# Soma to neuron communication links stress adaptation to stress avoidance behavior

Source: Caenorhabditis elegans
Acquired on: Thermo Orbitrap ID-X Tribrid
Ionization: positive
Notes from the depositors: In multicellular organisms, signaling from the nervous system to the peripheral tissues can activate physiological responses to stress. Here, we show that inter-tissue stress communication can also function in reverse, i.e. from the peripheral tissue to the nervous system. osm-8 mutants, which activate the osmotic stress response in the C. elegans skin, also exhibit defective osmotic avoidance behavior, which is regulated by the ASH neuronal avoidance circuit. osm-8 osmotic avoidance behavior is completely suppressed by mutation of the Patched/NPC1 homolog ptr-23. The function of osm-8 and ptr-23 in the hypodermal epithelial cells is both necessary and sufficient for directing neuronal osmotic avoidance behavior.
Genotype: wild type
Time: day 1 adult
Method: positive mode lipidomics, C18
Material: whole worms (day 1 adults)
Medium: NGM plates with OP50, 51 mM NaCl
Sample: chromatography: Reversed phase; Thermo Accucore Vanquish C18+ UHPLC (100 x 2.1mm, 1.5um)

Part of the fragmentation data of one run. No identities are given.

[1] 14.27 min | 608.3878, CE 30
383.1412 8
384.1440 7
439.2033 22
440.2066 33
495.2657 42
496.2692 100
497.2720 3
551.3292 7
552.3317 31
608.3936 5

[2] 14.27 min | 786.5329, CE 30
86.0963 2
184.0733 100

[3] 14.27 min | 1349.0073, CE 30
685.4356 97
686.4389 100
687.4426 7

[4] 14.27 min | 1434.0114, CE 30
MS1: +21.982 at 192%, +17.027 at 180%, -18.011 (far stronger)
177.6696 68
269.2633 70
471.3535 68
629.5486 100

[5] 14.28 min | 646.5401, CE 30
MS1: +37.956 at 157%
68.5178 92
80.5941 85
152.6726 96
200.2915 100

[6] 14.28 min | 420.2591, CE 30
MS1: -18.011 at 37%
60.9105 99
103.1633 95
104.9962 100
122.9953 98
152.6033 91
157.7184 90
215.5308 91
237.5165 92

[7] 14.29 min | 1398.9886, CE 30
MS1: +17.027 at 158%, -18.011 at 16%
191.8825 96
470.1131 85
548.3813 100
1042.3646 100

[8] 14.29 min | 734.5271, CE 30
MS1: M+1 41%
170.0574 22
184.0731 44
565.5175 100

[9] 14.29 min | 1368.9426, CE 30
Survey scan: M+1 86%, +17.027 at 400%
256.9644 75
358.4291 69
551.3246 100
607.3986 96
663.4514 87
725.9471 78
1197.6224 76

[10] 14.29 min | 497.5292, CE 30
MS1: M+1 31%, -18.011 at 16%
57.0703 48
68.9417 49
83.0851 70
95.0612 46
97.1013 100
111.1161 51
180.8983 63
271.2312 47
286.0125 47
353.6866 56

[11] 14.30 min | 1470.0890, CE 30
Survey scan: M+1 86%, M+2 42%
176.0995 17
240.1790 16
336.9383 17
543.2413 17
577.5185 100
611.5383 93
612.5422 21
1066.3240 20

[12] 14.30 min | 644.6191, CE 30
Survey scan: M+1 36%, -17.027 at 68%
89.0596 100
95.8673 26
97.1008 51
113.0595 79
114.0627 38
133.0860 55
505.2976 34

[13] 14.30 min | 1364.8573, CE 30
703.4225 100
1221.4598 93

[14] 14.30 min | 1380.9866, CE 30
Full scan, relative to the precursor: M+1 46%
272.4091 16
285.4333 19
529.3918 17
577.5221 100

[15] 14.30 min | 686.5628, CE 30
83.0486 17
113.0597 100
173.0802 58

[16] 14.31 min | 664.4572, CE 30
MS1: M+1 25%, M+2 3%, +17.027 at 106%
112.0008 6
122.9322 6
144.1435 5
263.0343 5
311.9413 5
440.2065 13
441.2090 21
442.2182 11
451.6954 5
455.9442 6
469.7507 6
494.1728 6
496.2693 49
497.2725 100
498.2754 72
552.3343 12
553.3325 40
554.3401 55
609.4012 10
610.4008 35

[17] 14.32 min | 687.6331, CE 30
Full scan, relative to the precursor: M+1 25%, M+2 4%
91.0806 11
113.0594 100
173.0811 37
447.8150 12

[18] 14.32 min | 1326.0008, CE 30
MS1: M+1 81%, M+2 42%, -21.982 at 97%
495.2679 13
551.3284 12
607.3942 7
663.4304 4
663.5565 62
664.5585 8
685.4354 100
686.4354 11

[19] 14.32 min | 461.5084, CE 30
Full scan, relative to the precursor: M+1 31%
57.0697 67
69.0699 52
71.0855 43
83.0855 60
85.1014 37
97.1010 100
111.1161 68
125.1323 30

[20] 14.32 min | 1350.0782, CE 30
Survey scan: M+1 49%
219.9762 43
685.4393 78
686.4411 100
687.4425 82

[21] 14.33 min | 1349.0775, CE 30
607.3939 20
663.4588 19
685.4354 81
686.4397 100

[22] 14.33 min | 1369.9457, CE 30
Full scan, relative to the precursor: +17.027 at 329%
154.1672 75
162.7964 75
211.8963 77
213.8653 81
239.0870 76
241.0726 79
244.9189 100
251.1373 79
311.2831 85
318.3206 76
320.7882 78
369.3002 75
393.7789 85
394.2261 89
535.6951 91
640.7566 88
669.0057 82
689.8654 84
706.8130 76
760.8841 89
845.0310 92
864.9761 79
865.6296 76
911.2495 80
1006.4004 76
1119.2295 75
1188.7300 87
1234.0453 79

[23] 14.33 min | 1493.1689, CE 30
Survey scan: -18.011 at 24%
184.0732 100
185.0772 5
775.6262 5

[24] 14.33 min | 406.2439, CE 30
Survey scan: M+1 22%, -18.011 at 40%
56.6851 100
94.2893 99

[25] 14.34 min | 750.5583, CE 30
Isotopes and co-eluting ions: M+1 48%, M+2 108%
88.1120 100
184.0732 15
185.0763 3

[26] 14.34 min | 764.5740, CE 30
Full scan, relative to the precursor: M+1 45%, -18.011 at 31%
102.1275 100
184.0736 3

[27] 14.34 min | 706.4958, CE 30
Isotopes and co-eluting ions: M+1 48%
150.1645 6
286.8955 6
358.1632 5
363.3427 4
393.7782 5
439.2048 14
495.2668 100
496.2696 11
551.3283 88
552.3341 8
565.5234 10
607.3925 61
608.3929 9
663.4538 32

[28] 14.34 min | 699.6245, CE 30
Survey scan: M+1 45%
80.2101 96
124.0262 100
133.8526 100
403.6920 95

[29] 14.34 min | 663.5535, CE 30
383.1405 5
439.2032 26
440.2064 3
495.2657 100
496.2693 13
551.3283 56
552.3314 9
607.3909 23
608.3940 4
663.5571 41

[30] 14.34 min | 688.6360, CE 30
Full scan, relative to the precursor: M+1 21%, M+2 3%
89.0597 53
113.0596 100
114.0627 53
133.0868 40
171.1326 38
293.2293 40
325.2739 58

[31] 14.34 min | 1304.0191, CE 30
439.2025 4
495.2659 26
496.2723 3
551.3297 30
552.3323 5
607.3914 29
608.3984 3
663.5586 100
664.5632 8

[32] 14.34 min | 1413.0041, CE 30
340.1535 82
629.5511 95
630.5505 94
1228.2256 88
1295.3092 100

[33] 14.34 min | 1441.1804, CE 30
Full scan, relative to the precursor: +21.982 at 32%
179.0751 7
184.0732 100
225.8664 7
246.0243 7
387.0393 7
798.6138 11

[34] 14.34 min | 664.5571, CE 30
383.1386 2
384.1448 3
439.2033 15
440.2061 23
495.2660 40
496.2692 100
497.2714 7
551.3287 14
552.3320 63
553.3360 6
604.5360 2
607.3857 3
608.3944 30
609.4005 3
664.5599 76

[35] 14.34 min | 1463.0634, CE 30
184.0733 60
578.5168 28
604.5463 35
617.5433 25
639.5334 100
640.5368 69
661.5643 24
683.7355 22
763.5290 75
764.5251 74
822.6044 100
823.6085 97
1168.0792 24

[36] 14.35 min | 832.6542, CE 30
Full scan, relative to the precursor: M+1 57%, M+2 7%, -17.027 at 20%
111.3557 4
112.7721 4
184.0733 100
310.5092 4
315.4595 4
444.4226 4
774.6060 10

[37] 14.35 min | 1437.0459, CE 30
184.0733 16
200.1361 13
495.1748 12
577.5213 100
578.5267 63
591.5395 31
613.5211 59
737.5086 59
796.5878 70
797.6103 15
916.2739 13
920.7462 14
982.7055 15
1184.6787 13

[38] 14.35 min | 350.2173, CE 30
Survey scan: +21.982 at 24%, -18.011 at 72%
55.4473 86
68.4260 92
139.6406 100
164.3720 91
172.2670 90
211.1980 88

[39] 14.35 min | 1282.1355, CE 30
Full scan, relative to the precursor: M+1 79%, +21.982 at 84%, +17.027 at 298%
173.0807 100
227.7394 6
563.7955 6

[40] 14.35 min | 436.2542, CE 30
102.5285 26
149.0237 100
167.0346 28

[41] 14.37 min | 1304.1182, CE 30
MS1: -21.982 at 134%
495.2653 9
551.3273 12
607.3913 9
663.5561 100
664.5624 9

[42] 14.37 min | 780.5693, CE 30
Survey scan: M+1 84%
118.1224 100
140.0680 54
172.9034 7
184.0736 23
209.2469 7

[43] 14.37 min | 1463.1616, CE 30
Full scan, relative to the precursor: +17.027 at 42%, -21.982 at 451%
184.0734 25
194.0694 13
310.7605 13
373.4087 13
414.1329 14
528.9374 13
577.5180 25
578.5201 18
603.5395 25
604.5360 25
617.5547 47
639.5317 100
763.5205 65
822.6005 81
823.6113 15
1165.2434 15

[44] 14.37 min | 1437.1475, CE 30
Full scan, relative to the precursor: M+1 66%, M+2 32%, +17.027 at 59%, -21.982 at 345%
577.5185 69
578.5217 64
591.5396 51
613.5203 61
737.5112 70
738.5209 20
796.5875 100
797.5995 18
868.8506 19

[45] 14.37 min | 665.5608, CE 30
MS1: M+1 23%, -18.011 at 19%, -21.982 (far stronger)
73.9515 5
195.8115 2
439.2053 3
440.2028 7
441.2118 7
496.2693 30
497.2721 38
552.3335 15
553.3354 30
604.5373 3
605.5387 5
609.3943 14
620.3351 3
665.5626 100

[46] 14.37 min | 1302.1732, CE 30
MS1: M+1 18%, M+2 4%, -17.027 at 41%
173.0810 100
581.4013 54
619.4646 49
976.9531 58

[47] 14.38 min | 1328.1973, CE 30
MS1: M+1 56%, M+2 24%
567.0823 34
685.4457 38
686.4410 100
687.4409 42

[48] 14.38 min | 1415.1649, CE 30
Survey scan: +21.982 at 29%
184.0730 100
502.3297 16
716.9786 21

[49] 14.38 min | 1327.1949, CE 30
203.8327 19
204.2480 21
390.3255 20
483.5193 23
506.8347 23
663.5579 52
664.5582 57
685.4352 83
686.4334 100
767.8020 25

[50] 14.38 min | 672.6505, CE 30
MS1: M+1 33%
89.0597 100
133.0868 48
565.0544 50
607.1238 48

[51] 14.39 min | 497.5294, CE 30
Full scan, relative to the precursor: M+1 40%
97.1007 90
219.0919 94
308.7819 100
339.1274 81
